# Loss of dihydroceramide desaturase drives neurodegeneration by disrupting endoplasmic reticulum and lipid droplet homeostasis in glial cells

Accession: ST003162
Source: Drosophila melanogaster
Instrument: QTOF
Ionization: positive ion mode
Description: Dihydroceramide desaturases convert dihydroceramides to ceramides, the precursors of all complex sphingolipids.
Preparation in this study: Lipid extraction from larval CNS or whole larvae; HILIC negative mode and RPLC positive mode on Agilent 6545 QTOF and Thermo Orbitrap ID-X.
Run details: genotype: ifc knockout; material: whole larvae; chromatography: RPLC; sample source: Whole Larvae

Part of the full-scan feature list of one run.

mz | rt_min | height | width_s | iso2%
359.316 | 11.25 | 1.7e4 | 6 | 4
746.595 | 11.25 | 9.8e3 | 6 | -
741.639 | 11.26 | 8.9e3 | 5 | -
628.194 | 11.53 | 1.2e4 | 6 | 41
648.460 | 11.77 | 1.1e4 | 9 | -
674.475 | 12.27 | 2.0e4 | 7 | 12
674.475 | 12.51 | 2.4e4 | 7 | 11
722.431 | 12.63 | 8.1e4 | 5 | 10
638.337 | 12.63 | 1.7e4 | 6 | 8
643.292 | 12.63 | 1.5e4 | 5 | -
621.310 | 12.63 | 1.1e4 | 6 | 8
708.415 | 12.64 | 3.4e4 | 6 | 9
650.476 | 12.85 | 6.9e4 | 6 | 8
848.528 | 13.06 | 8.8e3 | 6 | 17
338.343 | 13.09 | 2.5e5 | 6 | 3
675.676 | 13.10 | 1.8e4 | 5 | 13
698.473 | 13.13 | 1.1e4 | 8 | 13
676.492 | 13.14 | 1.4e5 | 9 | 8
702.213 | 13.29 | 1.0e4 | 5 | 55
521.456 | 13.46 | 2.3e4 | 7 | 7
803.468 | 13.46 | 1.0e4 | 6 | 17
676.492 | 13.55 | 3.2e5 | 7 | 8
702.508 | 13.55 | 2.5e5 | 8 | 9
698.474 | 13.55 | 8.1e4 | 7 | 9
724.489 | 13.56 | 6.1e4 | 8 | -
664.491 | 13.67 | 3.5e4 | 6 | 10
686.473 | 13.67 | 1.2e4 | 7 | -
829.483 | 13.70 | 3.0e4 | 6 | 16
419.316 | 13.70 | 1.4e4 | 47 | 8
547.472 | 13.71 | 6.0e4 | 6 | 8
824.529 | 13.71 | 3.4e4 | 6 | 13
807.502 | 13.71 | 2.6e4 | 6 | 14
740.521 | 13.72 | 1.5e4 | 6 | 14
634.444 | 13.76 | 1.2e4 | 14 | -
702.508 | 13.78 | 6.8e5 | 7 | 9
724.490 | 13.78 | 2.2e5 | 7 | 9
740.463 | 13.78 | 1.7e4 | 7 | 16
792.476 | 13.79 | 1.1e4 | 7 | 14
712.489 | 13.92 | 2.8e4 | 8 | 14
690.507 | 13.93 | 9.3e4 | 7 | 9
634.444 | 14.00 | 1.5e4 | 6 | 12
728.523 | 14.01 | 1.7e5 | 17 | 11
750.505 | 14.01 | 5.0e4 | 17 | 11
855.499 | 14.04 | 2.5e4 | 6 | 15
498.415 | 14.04 | 9.0e3 | 6 | 6
573.488 | 14.05 | 3.6e4 | 6 | 11
850.544 | 14.05 | 3.6e4 | 6 | 14
503.371 | 14.05 | 2.7e4 | 7 | 9
833.517 | 14.05 | 2.3e4 | 6 | 14
519.345 | 14.05 | 9.2e3 | 8 | -
547.472 | 14.13 | 1.1e4 | 6 | 11
736.512 | 14.14 | 1.1e4 | 6 | -
776.521 | 14.25 | 8.3e4 | 7 | 11
754.540 | 14.26 | 3.2e5 | 7 | 11
503.371 | 14.27 | 2.2e4 | 7 | 8
716.523 | 14.28 | 4.7e4 | 9 | 10
738.505 | 14.28 | 1.2e4 | 10 | -
519.345 | 14.28 | 9.3e3 | 7 | 19
573.488 | 14.30 | 9.0e3 | 6 | -
690.507 | 14.31 | 1.7e4 | 8 | -
102.177 | 14.37 | 2.4e5 | 608 | -
104.135 | 14.38 | 9.2e3 | 411 | -
678.508 | 14.45 | 1.9e5 | 7 | 9
700.489 | 14.45 | 4.5e4 | 7 | -
762.528 | 14.45 | 1.0e4 | 6 | -
686.475 | 14.46 | 1.4e4 | 8 | 12
881.515 | 14.50 | 1.7e4 | 6 | 15
859.533 | 14.50 | 1.3e4 | 6 | 18
876.559 | 14.51 | 2.4e4 | 6 | 16
599.503 | 14.51 | 1.8e4 | 6 | 11
130.109 | 14.52 | 4.4e4 | 301 | -
529.386 | 14.52 | 1.3e4 | 7 | 8
780.554 | 14.58 | 1.0e5 | 7 | 12
802.535 | 14.59 | 2.5e4 | 6 | 14
479.371 | 14.61 | 2.3e4 | 4 | 6
726.506 | 14.65 | 7.3e5 | 10 | 9
743.482 | 14.65 | 3.5e4 | 9 | -
474.415 | 14.65 | 1.1e4 | 5 | -
727.007 | 14.66 | 3.3e4 | 9 | -
784.509 | 14.66 | 1.2e4 | 7 | 16
734.477 | 14.67 | 9.6e3 | 7 | -
704.525 | 14.67 | 7.7e6 | 6 | 10
712.492 | 14.67 | 6.8e4 | 6 | 11
1408.038 | 14.67 | 6.6e4 | 5 | 33
1430.020 | 14.67 | 3.0e4 | 5 | 35
1430.521 | 14.67 | 9.0e3 | 5 | 12
1078.263 | 14.68 | 2.2e4 | 6 | -
715.513 | 14.68 | 1.9e4 | 6 | -
742.479 | 14.70 | 8.7e4 | 9 | -
744.482 | 14.70 | 1.5e4 | 9 | -
794.492 | 14.72 | 3.3e4 | 11 | 11
784.464 | 14.72 | 9.1e3 | 11 | 48
762.575 | 14.73 | 1.5e4 | 12 | 18
811.481 | 14.73 | 1.2e4 | 11 | 14
862.479 | 14.73 | 9.1e3 | 12 | -
837.496 | 14.82 | 1.1e4 | 3 | 13
820.508 | 14.83 | 3.0e4 | 4 | 13
1117.287 | 14.86 | 2.2e4 | 11 | -
1482.052 | 14.87 | 3.7e4 | 8 | 46
742.031 | 14.88 | 1.8e4 | 10 | -
